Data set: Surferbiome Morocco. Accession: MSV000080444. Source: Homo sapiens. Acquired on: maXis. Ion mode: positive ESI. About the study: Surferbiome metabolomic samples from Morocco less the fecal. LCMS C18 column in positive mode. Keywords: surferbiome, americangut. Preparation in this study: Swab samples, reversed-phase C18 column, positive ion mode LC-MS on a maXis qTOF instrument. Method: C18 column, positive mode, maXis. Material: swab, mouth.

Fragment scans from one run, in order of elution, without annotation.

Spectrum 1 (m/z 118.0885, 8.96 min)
[106.6636, 2]
[118.0887, 100]

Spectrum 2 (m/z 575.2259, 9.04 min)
[175.1362, 13]
[232.1165, 7]
[233.1813, 7]
[261.1123, 37]
[262.1167, 14]
[302.7106, 7]
[337.1083, 100]
[338.1167, 10]
[339.1135, 10]
[365.1396, 41]
[366.1342, 9]
[531.4336, 8]
[573.3446, 8]
[573.4041, 13]

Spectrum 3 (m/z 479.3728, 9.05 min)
[133.0860, 8]
[177.1163, 9]
[195.1760, 9]
[197.0773, 7]
[273.2020, 8]
[287.2599, 8]
[299.3067, 7]
[325.1813, 11]
[363.2485, 7]
[443.3890, 10]
[465.3869, 7]
[476.2563, 7]
[477.3457, 11]
[479.3691, 100]

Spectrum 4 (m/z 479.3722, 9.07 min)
[95.0926, 15]
[123.1188, 17]
[134.0899, 15]
[138.1343, 15]
[147.1161, 14]
[166.1052, 14]
[219.0087, 14]
[279.2009, 14]
[335.6738, 15]
[337.1078, 16]
[338.1071, 20]
[394.7532, 14]
[454.9908, 18]
[479.3715, 100]

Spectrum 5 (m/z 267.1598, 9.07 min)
[78.9725, 10]
[109.1185, 15]
[139.0772, 11]
[151.1139, 10]
[161.0992, 15]
[172.2194, 12]
[197.1190, 17]
[211.1381, 16]
[227.1252, 12]
[236.1189, 12]
[249.1400, 13]
[250.1551, 14]
[251.1780, 14]
[267.1586, 100]

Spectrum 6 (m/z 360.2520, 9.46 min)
[85.8867, 7]
[105.0556, 32]
[149.0944, 8]
[163.1099, 100]
[164.1120, 14]
[165.1195, 7]
[190.9400, 14]
[193.1190, 6]
[229.1416, 7]
[232.2608, 7]
[251.1281, 7]
[267.3223, 11]
[295.2266, 7]
[358.2805, 6]

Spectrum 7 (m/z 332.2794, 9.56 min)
[84.8981, 3]
[97.0037, 3]
[105.0762, 13]
[149.1201, 100]
[150.1224, 16]
[151.1230, 4]
[163.1433, 4]
[167.1006, 3]
[209.2359, 3]
[231.2792, 3]
[247.0784, 4]
[307.2398, 3]
[315.2479, 6]
[317.3336, 3]

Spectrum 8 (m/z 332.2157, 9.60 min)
[87.0198, 5]
[102.1140, 4]
[105.0559, 11]
[133.1183, 4]
[148.9586, 4]
[149.0915, 100]
[150.0949, 19]
[151.1258, 6]
[209.1728, 4]
[239.2815, 4]
[251.0813, 4]
[289.2253, 4]
[295.1208, 4]
[330.4050, 4]

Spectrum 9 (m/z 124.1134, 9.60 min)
[78.0699, 1]
[83.0765, 4]
[110.1511, 3]
[124.1138, 100]

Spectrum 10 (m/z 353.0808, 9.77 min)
[124.1156, 21]
[151.0993, 17]
[155.1381, 12]
[225.1107, 15]
[228.2081, 17]
[235.1364, 11]
[292.0060, 13]
[308.1611, 23]
[319.1764, 15]
[332.0274, 13]
[333.2016, 13]
[351.1758, 28]
[351.2146, 100]
[353.0786, 37]

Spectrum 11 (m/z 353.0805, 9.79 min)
[77.0082, 11]
[101.0586, 14]
[147.0896, 12]
[196.1239, 11]
[211.0486, 12]
[234.8621, 13]
[253.0749, 13]
[292.7979, 11]
[306.0848, 10]
[309.3520, 10]
[351.1800, 19]
[351.2151, 100]
[351.2566, 15]
[353.0819, 19]

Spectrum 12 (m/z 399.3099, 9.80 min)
[82.9446, 6]
[89.0639, 7]
[95.0480, 7]
[127.1344, 6]
[205.1218, 9]
[283.1474, 6]
[337.1122, 11]
[352.8745, 9]
[358.8178, 6]
[377.1577, 7]
[380.3221, 7]
[396.1961, 7]
[397.3047, 12]
[399.3099, 100]

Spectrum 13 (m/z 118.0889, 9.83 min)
[83.0314, 32]
[113.1330, 27]
[118.0898, 100]

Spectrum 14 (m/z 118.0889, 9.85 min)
[90.0572, 49]
[118.0899, 100]

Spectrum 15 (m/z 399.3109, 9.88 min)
[103.8596, 11]
[130.1619, 7]
[132.0996, 8]
[183.0193, 8]
[216.0276, 8]
[233.0868, 9]
[267.0927, 7]
[274.1032, 6]
[337.1049, 7]
[339.1138, 9]
[380.3383, 7]
[397.2914, 7]
[397.3411, 7]
[399.3097, 100]

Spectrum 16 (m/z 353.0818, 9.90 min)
[115.1124, 34]
[176.0675, 30]
[195.1036, 27]
[235.1028, 31]
[250.9733, 37]
[268.1622, 31]
[293.1790, 23]
[304.9209, 33]
[317.0986, 25]
[333.2019, 31]
[334.2942, 22]
[351.2142, 100]
[351.3378, 24]
[353.0817, 97]

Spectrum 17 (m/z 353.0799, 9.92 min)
[113.0592, 24]
[184.9927, 28]
[216.9280, 26]
[224.9585, 26]
[226.9529, 52]
[238.0962, 32]
[284.8156, 29]
[307.2161, 23]
[339.2340, 27]
[350.9839, 27]
[351.1703, 27]
[351.2185, 78]
[351.2558, 32]
[353.0790, 100]

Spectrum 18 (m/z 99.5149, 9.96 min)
[78.0010, 10]
[78.9999, 8]
[79.9968, 18]
[84.9517, 9]
[86.0637, 7]
[87.0040, 24]
[87.0253, 10]
[88.0060, 87]
[89.0064, 16]
[89.1090, 8]
[92.0049, 7]
[96.0124, 15]
[97.0115, 100]
[98.0098, 24]

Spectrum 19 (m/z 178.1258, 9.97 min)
[104.9399, 13]
[116.9516, 14]
[119.0510, 22]
[126.0028, 13]
[129.0150, 12]
[133.9794, 13]
[134.0760, 14]
[135.9284, 24]
[136.9593, 14]
[138.0992, 11]
[144.0009, 15]
[159.0419, 14]
[164.9646, 14]
[178.1264, 100]

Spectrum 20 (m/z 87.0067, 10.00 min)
[77.0043, 21]
[81.9996, 28]
[87.0064, 100]

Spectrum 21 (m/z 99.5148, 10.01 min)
[78.0002, 13]
[79.0006, 5]
[79.0200, 4]
[82.9996, 4]
[86.0082, 4]
[87.0063, 100]
[88.0065, 9]
[89.0047, 4]
[90.9503, 5]
[90.9893, 4]
[92.9528, 4]
[96.0121, 40]
[97.0101, 12]
[98.0097, 11]
